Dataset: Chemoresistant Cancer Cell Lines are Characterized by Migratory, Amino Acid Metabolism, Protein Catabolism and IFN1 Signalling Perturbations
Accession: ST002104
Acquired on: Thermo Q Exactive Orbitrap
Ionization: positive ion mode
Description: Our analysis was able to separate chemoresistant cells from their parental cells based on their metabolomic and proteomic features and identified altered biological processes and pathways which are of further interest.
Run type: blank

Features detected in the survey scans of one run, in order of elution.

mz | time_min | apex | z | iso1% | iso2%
340.7821 | 30.97 | 5.5e5 | - | - | -
233.9337 | 30.99 | 7.5e5 | - | - | -
233.8209 | 30.99 | 4.8e5 | - | - | -
144.9542 | 31.00 | 5.6e5 | - | - | -
335.8089 | 31.02 | 4.8e5 | - | - | -
229.1814 | 31.08 | 4.8e5 | - | - | -
192.1385 | 31.10 | 5.2e5 | - | - | -
168.0686 | 31.11 | 5.1e5 | - | - | -
233.9240 | 31.13 | 7.5e5 | - | - | -
212.0328 | 31.13 | 5.9e5 | - | - | -
505.7120 | 31.14 | 7.0e5 | - | - | -
212.1056 | 31.14 | 4.4e5 | - | - | -
422.7440 | 31.16 | 7.9e5 | - | - | -
129.9577 | 31.16 | 5.6e5 | - | - | -
235.8738 | 31.19 | 5.4e5 | - | - | -
106.9569 | 31.19 | 4.3e5 | - | - | -
147.0032 | 31.20 | 1.2e6 | - | - | -
351.7524 | 31.20 | 6.3e5 | - | - | -
340.7821 | 31.20 | 6.1e5 | - | - | -
233.9337 | 31.22 | 7.4e5 | - | - | -
235.9319 | 31.22 | 6.6e5 | - | - | -
193.8912 | 31.22 | 6.1e5 | - | - | -
329.8447 | 31.22 | 6.0e5 | - | - | -
116.0707 | 31.22 | 5.5e5 | - | - | -
376.7475 | 31.22 | 4.8e5 | - | - | -
279.1592 | 31.23 | 3.9e5 | - | - | -
235.8677 | 31.25 | 4.2e5 | - | - | -
146.9642 | 31.28 | 1.2e6 | - | - | -
233.9240 | 31.29 | 1.0e6 | - | - | -
456.3520 | 31.29 | 3.8e5 | - | - | -
680.5711 | 31.29 | 3.5e5 | - | - | -
235.9516 | 31.31 | 6.9e5 | - | - | -
233.9533 | 31.31 | 6.5e5 | - | - | -
326.8230 | 31.31 | 6.2e5 | - | - | -
233.8828 | 31.31 | 5.2e5 | - | - | -
133.9597 | 31.31 | 4.0e5 | - | - | -
224.1278 | 31.32 | 4.1e5 | - | - | -
272.2332 | 31.35 | 6.7e5 | - | - | -
114.0914 | 31.35 | 4.9e5 | - | - | -
589.6454 | 31.38 | 7.1e5 | - | - | -
